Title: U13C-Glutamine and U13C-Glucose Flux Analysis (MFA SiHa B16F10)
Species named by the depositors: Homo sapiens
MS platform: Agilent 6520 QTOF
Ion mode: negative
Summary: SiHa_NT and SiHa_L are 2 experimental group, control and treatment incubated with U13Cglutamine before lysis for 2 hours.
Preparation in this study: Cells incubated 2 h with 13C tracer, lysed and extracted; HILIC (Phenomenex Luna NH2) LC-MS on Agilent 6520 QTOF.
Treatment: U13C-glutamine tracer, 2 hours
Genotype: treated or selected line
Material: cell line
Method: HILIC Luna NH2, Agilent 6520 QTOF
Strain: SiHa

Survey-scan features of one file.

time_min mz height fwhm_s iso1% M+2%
15.44 340.984 1.3e3 58 - -
15.44 391.004 1.2e3 12 - -
15.45 195.038 2.3e3 13 - -
15.45 257.925 1.7e3 59 - -
15.45 211.079 1.6e3 33 - -
15.45 473.846 1.3e3 49 - -
15.45 325.165 1.1e3 21 - -
15.45 354.220 1.0e3 6 - -
15.47 247.052 1.3e3 15 - -
15.47 312.099 1.3e3 15 - -
15.47 500.839 1.3e3 55 - -
15.47 431.027 1.1e3 17 - -
15.47 152.932 1.1e3 50 - -
15.49 264.008 2.3e3 65 - -
15.49 174.059 1.9e3 48 - -
15.49 227.203 1.2e3 53 - -
15.49 168.043 1.1e3 22 - -
15.49 254.960 1.1e3 27 - -
15.49 261.123 1.1e3 8 - -
15.49 418.246 1.0e3 24 - -
15.50 245.114 2.7e3 17 - -
15.50 370.868 2.6e3 61 34 -
15.50 265.004 1.6e3 56 - -
15.50 277.111 1.2e3 10 - -
15.50 358.883 1.1e3 64 - -
15.50 312.094 1.0e3 11 - -
15.52 294.891 2.0e3 13 - -
15.52 239.061 1.9e3 18 - -
15.52 176.983 1.8e3 41 - -
15.52 176.930 1.7e3 23 - -
15.52 318.142 1.5e3 36 - -
15.52 273.016 1.1e3 6 - -
15.52 160.011 1.0e3 11 - -
15.54 398.864 2.4e3 36 31 -
15.54 146.044 1.5e3 21 - -
15.54 285.047 1.4e3 16 - -
15.54 254.906 1.2e3 36 - -
15.54 224.020 1.0e3 9 - -
15.55 414.874 2.8e3 33 - -
15.55 208.074 1.7e3 28 - -
15.55 536.808 1.1e3 29 - -
15.55 229.087 9.9e2 5 - -
15.57 293.892 2.3e3 71 - -
15.57 195.035 2.1e3 13 - -
15.57 214.913 2.0e3 25 - -
15.57 285.098 1.7e3 57 - -
15.57 432.264 1.6e3 44 - -
15.57 260.093 1.4e3 15 - -
15.57 318.888 1.4e3 16 - -
15.57 448.274 1.1e3 21 - -
15.57 364.888 1.0e3 16 - -
15.59 352.858 2.6e3 61 - -
15.59 259.923 1.7e3 31 - -
15.59 138.939 1.6e3 72 - -
15.59 302.102 1.4e3 16 - -
15.59 293.113 1.3e3 19 - -
15.59 577.820 1.0e3 48 - -
15.60 275.105 1.7e3 48 - -
15.60 157.123 1.4e3 80 - -
15.60 132.030 1.2e3 21 - -
15.60 459.302 1.1e3 11 - -
15.60 274.091 1.0e3 5 - -
15.62 456.832 2.6e3 30 45 32
15.62 534.809 2.3e3 39 50 -
15.62 416.268 1.8e3 116 - -
15.62 270.933 1.3e3 26 - -
15.62 404.231 1.1e3 41 - -
15.62 357.095 9.7e2 16 - -
15.64 202.072 2.6e3 14 - -
15.64 274.882 2.2e3 63 - -
15.64 270.881 2.1e3 31 - -
15.64 476.840 1.8e3 36 - -
15.64 271.097 1.6e3 16 - -
15.64 217.093 1.5e3 11 - -
15.64 211.075 1.3e3 24 - -
15.64 430.838 1.1e3 33 - -
15.64 517.853 1.1e3 48 - -
15.64 279.111 1.1e3 11 - -
15.64 190.058 9.7e2 11 - -
15.65 265.014 1.4e3 5 - -
15.65 187.096 1.4e3 7 - -
15.65 291.094 1.1e3 18 - -
15.67 177.044 2.6e3 6 - -
15.67 475.303 1.4e3 113 - -
15.67 144.067 1.2e3 13 - -
15.67 235.181 1.1e3 35 - -
15.69 193.064 2.2e3 12 - -
15.69 261.075 2.1e3 15 - -
15.69 137.937 1.4e3 37 - -
15.69 312.904 1.2e3 5 - -
15.69 132.033 1.2e3 18 - -
15.69 124.007 1.1e3 14 - -
15.69 441.874 1.0e3 59 - -
15.70 114.022 2.6e3 11 - -
15.70 233.074 2.5e3 7 - -
15.70 96.972 1.3e3 9 - -
15.70 94.985 1.3e3 34 - -
15.70 232.068 1.2e3 11 - -
15.70 318.891 1.1e3 6 - -
15.72 352.863 2.1e3 18 - -
15.72 88.043 2.0e3 11 - -
15.72 156.032 1.8e3 11 - -
15.72 473.289 1.7e3 166 - -
15.72 253.026 1.6e3 26 - -
15.74 449.289 1.8e3 101 38 -
15.75 192.070 1.6e3 78 - -
15.75 114.927 1.3e3 31 - -
15.75 232.013 1.3e3 10 - -
15.75 361.197 9.8e2 14 - -
15.77 270.884 2.3e3 10 - -
15.77 211.080 1.3e3 14 - -
15.77 254.962 1.3e3 9 - -
15.77 147.033 1.2e3 13 - -
15.79 132.937 2.6e3 52 - -
15.79 275.112 1.5e3 19 - -
15.79 260.922 1.0e3 36 - -
15.79 120.984 1.0e3 21 - -
15.80 380.907 1.5e3 23 - -
15.82 192.076 1.5e3 17 - -
15.82 168.987 1.4e3 9 - -
15.84 138.943 1.7e3 13 - -
15.84 116.013 1.5e3 19 - -
15.84 134.980 1.2e3 11 - -
15.84 463.282 1.0e3 22 - -
15.84 404.240 9.8e2 10 - -
15.84 235.186 9.6e2 14 - -
15.85 398.872 1.3e3 13 - -
15.85 232.017 1.2e3 7 - -
15.87 118.021 2.3e3 15 - -
15.87 614.144 1.3e3 28 - -
15.89 344.037 1.8e3 14 - -
15.89 311.102 1.7e3 13 - -
15.89 176.987 1.6e3 14 - -
15.89 260.927 1.0e3 15 - -
15.90 254.913 1.3e3 11 - -
15.90 461.294 1.2e3 28 - -
15.90 139.035 1.0e3 12 - -
15.92 416.277 1.8e3 11 - -
15.92 150.948 1.2e3 6 - -
15.92 473.296 1.2e3 21 - -
15.95 313.976 3.0e3 22 - -
15.95 74.030 2.5e3 18 - -
15.95 192.909 2.5e3 18 - -
15.95 208.080 1.2e3 9 - -
15.97 132.943 2.9e3 16 - -
15.97 315.975 2.5e3 12 - -
15.97 447.283 1.7e3 15 - -
15.97 285.102 1.6e3 38 - -
15.97 212.918 1.2e3 12 - -
15.97 261.134 1.2e3 13 - -
15.97 610.088 1.1e3 7 - -
15.97 227.208 1.1e3 19 - -
15.99 710.050 1.7e3 21 - -
15.99 285.107 1.5e3 17 - -
15.99 137.943 1.5e3 14 - -
15.99 784.150 1.4e3 19 - -
15.99 418.945 1.3e3 14 - -
15.99 283.271 1.3e3 20 - -
15.99 459.310 1.1e3 38 - -
16.00 270.888 2.3e3 16 - -
16.00 392.949 2.0e3 22 - -
16.00 257.931 1.7e3 18 - -
16.00 681.990 1.1e3 20 - -
16.00 235.118 1.0e3 12 - -
16.02 405.163 1.2e3 22 - -
16.02 254.962 1.1e3 11 - -
16.04 666.013 2.7e3 21 - -
16.04 316.977 2.7e3 17 - -
16.04 138.989 2.7e3 6 - -
16.04 114.931 1.6e3 27 - -
16.04 684.049 1.3e3 22 - -
16.05 132.033 1.4e3 15 - -
16.05 193.060 1.4e3 9 - -
16.05 361.193 1.2e3 25 - -
16.05 362.013 9.9e2 13 - -
16.07 255.237 1.7e3 12 - -
16.07 396.950 1.6e3 8 - -
16.07 650.041 1.4e3 21 - -
16.07 607.383 1.2e3 34 - -
16.07 318.154 1.1e3 11 - -
16.09 380.913 1.6e3 18 - -
16.09 233.051 1.3e3 9 - -
16.09 304.059 1.2e3 14 - -
16.09 393.514 1.0e3 18 - -
16.10 316.972 2.3e3 8 - -
16.10 138.939 1.7e3 21 - -
16.10 265.151 1.3e3 11 - -
16.10 243.026 1.3e3 14 - -
16.10 607.376 1.2e3 11 - -
16.12 568.060 2.7e3 20 - -
16.12 138.944 1.7e3 22 - -
16.12 193.055 1.7e3 103 - -
16.12 289.058 1.1e3 4 - -
16.12 261.044 1.0e3 5 - -
16.12 529.052 1.0e3 11 - -
16.14 522.043 2.3e3 20 - -
16.14 447.066 1.5e3 20 - -
16.14 788.026 1.4e3 18 38 -
16.14 231.028 1.1e3 15 - -
16.14 422.958 1.1e3 21 - -
16.15 233.930 2.6e3 23 - -
16.15 664.117 1.4e3 32 - -
16.15 177.042 1.3e3 13 - -
16.15 212.914 1.3e3 13 - -
16.15 312.996 1.2e3 13 - -
16.15 229.013 9.8e2 17 - -
16.17 216.983 3.0e3 18 - -
16.17 384.985 1.5e3 24 - -
16.17 171.008 1.1e3 12 - -
16.17 117.010 9.7e2 6 - -
16.19 404.044 2.1e3 16 - -
16.19 150.942 1.4e3 31 - -
16.19 353.055 1.3e3 14 - -
16.19 447.059 1.2e3 12 - -
16.19 326.965 1.0e3 7 - -
16.19 523.046 1.0e3 19 - -
16.20 427.081 1.6e3 26 - -
16.20 253.915 1.2e3 11 - -
16.20 356.994 1.2e3 16 - -
16.20 217.105 9.8e2 29 - -
16.22 334.865 2.0e3 11 - -
16.22 273.039 1.9e3 12 - -
16.22 283.264 1.3e3 60 - -
16.22 405.156 1.1e3 7 - -
16.22 408.871 1.0e3 23 - -
16.24 265.084 2.3e3 16 - -
16.24 289.951 2.1e3 14 - -
16.24 265.148 1.7e3 63 - -
16.24 137.939 1.3e3 14 - -
16.24 152.933 1.2e3 15 - -
16.24 197.959 1.1e3 24 - -
16.24 463.031 9.7e2 11 - -
16.25 271.099 1.7e3 83 - -
16.25 265.015 1.1e3 11 - -
16.25 350.902 1.1e3 13 - -
16.27 96.964 3.1e3 17 - -
16.27 270.933 2.7e3 49 23 -
16.27 290.872 2.0e3 15 - -
16.27 265.150 1.7e3 10 - -
16.27 312.899 1.6e3 12 - -
16.27 350.841 1.6e3 17 - -
16.27 118.945 1.2e3 14 - -
16.27 349.905 1.1e3 11 - -
16.27 390.836 9.8e2 9 - -
16.29 365.931 2.3e3 15 - -
16.29 254.911 2.2e3 20 - -
16.29 257.927 2.0e3 17 - -
16.29 192.960 1.4e3 8 - -
16.29 134.921 1.3e3 15 - -
16.29 404.234 1.0e3 8 - -
16.29 330.993 1.0e3 21 - -
16.30 234.924 3.1e3 20 - -
16.30 289.036 2.5e3 10 - -
16.30 426.883 2.5e3 14 - -
16.30 303.032 1.4e3 8 - -
16.30 312.984 1.2e3 12 - -
16.30 308.880 1.2e3 15 - -
16.32 444.915 3.0e3 12 - -
16.32 328.058 1.2e3 44 - -
16.32 227.202 1.2e3 90 - -
16.34 255.234 1.4e3 48 - -
16.34 401.078 1.2e3 9 - -
16.34 344.917 1.2e3 14 - -
16.34 345.006 1.1e3 20 - -
16.35 88.990 1.3e3 11 - -
16.35 261.128 1.1e3 31 - -
16.37 318.890 2.0e3 25 - -
16.37 176.935 1.5e3 42 - -
16.37 405.160 1.0e3 7 - -
16.39 999.920 2.8e3 5 - -
16.39 338.065 2.3e3 22 - -
16.39 691.975 1.6e3 5 - -
16.39 340.930 1.5e3 17 - -
16.39 200.987 1.4e3 13 - -
16.39 146.041 1.1e3 13 - -
16.39 1030.014 9.7e2 6 - -
16.40 880.024 2.6e3 5 - -
16.40 1001.921 2.5e3 6 - -
16.40 157.124 1.2e3 51 - -
16.42 212.914 1.6e3 19 - -
16.42 448.266 1.0e3 44 - -
16.44 174.058 2.6e3 45 - -
16.44 414.975 1.8e3 30 - -
16.44 475.303 1.5e3 76 - -
16.44 458.834 1.2e3 13 - -
16.44 326.908 1.1e3 7 - -
16.44 309.086 9.9e2 18 - -
16.45 382.101 2.9e3 44 27 23
16.45 401.009 2.2e3 21 - -
16.45 233.047 1.4e3 8 - -
16.45 478.987 1.4e3 16 - -
16.45 399.867 1.2e3 8 - -
16.45 373.101 1.1e3 16 - -
16.45 96.969 1.0e3 12 - -
16.47 478.983 1.7e3 24 - -
16.47 176.930 1.7e3 26 - -
16.47 265.005 1.4e3 12 - -
16.47 146.037 1.0e3 25 - -
16.49 165.020 3.0e3 16 - -
16.49 502.009 2.4e3 25 - -
16.49 285.100 1.7e3 8 - -
16.49 344.033 1.3e3 64 - -
16.50 176.046 3.0e3 127 - -
16.50 424.034 2.6e3 24 - -
16.50 177.037 2.2e3 26 - -
16.50 390.249 1.1e3 31 - -
16.50 607.381 1.0e3 100 - -
16.50 638.786 9.8e2 19 - -
16.52 424.031 2.6e3 15 - -
16.52 304.169 1.3e3 46 - -
16.52 192.949 9.8e2 6 - -
16.54 150.937 1.6e3 6 - -
16.54 275.882 9.8e2 26 - -
16.55 138.940 2.0e3 17 - -
16.55 196.909 1.9e3 20 - -
16.55 254.958 1.2e3 5 - -
16.55 318.147 1.1e3 57 - -
16.55 374.850 1.1e3 6 - -
16.57 233.045 1.5e3 26 - -
16.57 459.306 1.5e3 30 - -
16.57 312.987 1.3e3 10 - -
16.60 316.850 2.2e3 17 - -
16.60 312.849 1.9e3 11 - -
16.60 236.872 1.5e3 10 - -
16.60 304.172 1.2e3 11 - -
16.60 159.895 1.1e3 15 - -
16.60 437.972 9.7e2 30 - -
16.62 238.870 2.6e3 12 - -
16.62 237.872 2.5e3 18 - -
16.62 234.874 2.4e3 11 - -
16.62 160.893 1.1e3 22 - -
16.62 361.189 1.0e3 57 - -
16.64 239.871 2.1e3 14 - -
16.64 275.106 1.5e3 22 - -
16.64 98.953 1.5e3 94 - -
16.64 390.830 1.2e3 20 - -
16.64 457.291 9.6e2 32 - -
16.65 588.075 2.0e3 17 - -
16.65 236.869 1.9e3 10 - -
16.65 364.888 1.7e3 25 - -
16.65 304.062 1.7e3 35 - -
16.65 162.894 1.7e3 16 - -
16.65 399.863 1.2e3 27 - -
16.65 358.881 1.1e3 49 - -
16.65 454.794 1.0e3 11 - -
16.67 318.865 2.7e3 8 - -
16.67 208.070 1.7e3 41 - -
16.67 285.048 1.6e3 61 - -
16.67 242.873 1.4e3 21 - -
16.69 196.908 1.9e3 12 - -
16.69 455.828 1.4e3 18 - -
16.69 413.863 1.3e3 16 - -
16.69 405.154 1.3e3 38 - -
16.69 211.077 1.2e3 39 - -
16.69 378.817 1.1e3 17 - -
16.69 434.966 1.0e3 9 - -
16.69 489.289 1.0e3 11 - -
16.70 120.036 2.4e3 4 - -
16.70 288.908 1.7e3 7 - -
16.70 141.017 1.6e3 50 - -
16.70 315.851 1.6e3 20 - -
16.70 354.857 1.4e3 24 - -
16.70 404.232 1.1e3 51 - -
16.70 196.994 1.1e3 40 - -
16.70 248.871 1.1e3 31 - -
16.70 1030.012 9.9e2 27 - -
16.72 604.069 1.7e3 18 - -
16.72 587.306 1.1e3 26 - -
16.72 477.840 1.1e3 22 - -
16.72 401.003 9.6e2 13 - -
16.74 134.973 1.5e3 255 - -
16.77 214.915 2.6e3 49 - -
16.77 285.099 1.7e3 31 - -
16.77 143.048 1.1e3 39 - -
16.79 535.809 2.4e3 42 - -
16.79 552.819 1.5e3 39 - -
16.79 254.957 1.3e3 8 - -
16.79 413.854 1.2e3 16 - -
16.79 617.164 1.2e3 24 - -
16.79 671.082 1.2e3 16 - -
16.79 634.130 9.6e2 27 - -
16.80 371.868 1.8e3 44 - -
16.80 150.940 1.6e3 43 - -
16.80 991.489 1.3e3 15 - -
16.80 438.967 1.1e3 17 - -
16.82 338.049 2.5e3 30 - -
16.82 991.898 1.2e3 10 - -
16.82 379.913 1.1e3 9 - -
16.82 991.692 1.1e3 15 - -
16.84 311.093 2.5e3 51 - -
16.84 434.971 1.2e3 60 - -
16.84 217.102 9.8e2 7 - -
16.85 260.919 1.9e3 20 - -
16.85 176.982 1.6e3 27 - -
16.85 372.018 1.5e3 22 - -
16.87 177.031 1.5e3 10 - -
16.87 235.107 1.2e3 9 - -
16.87 643.116 1.2e3 19 - -
16.89 275.107 1.5e3 11 - -
16.89 198.957 1.1e3 4 - -
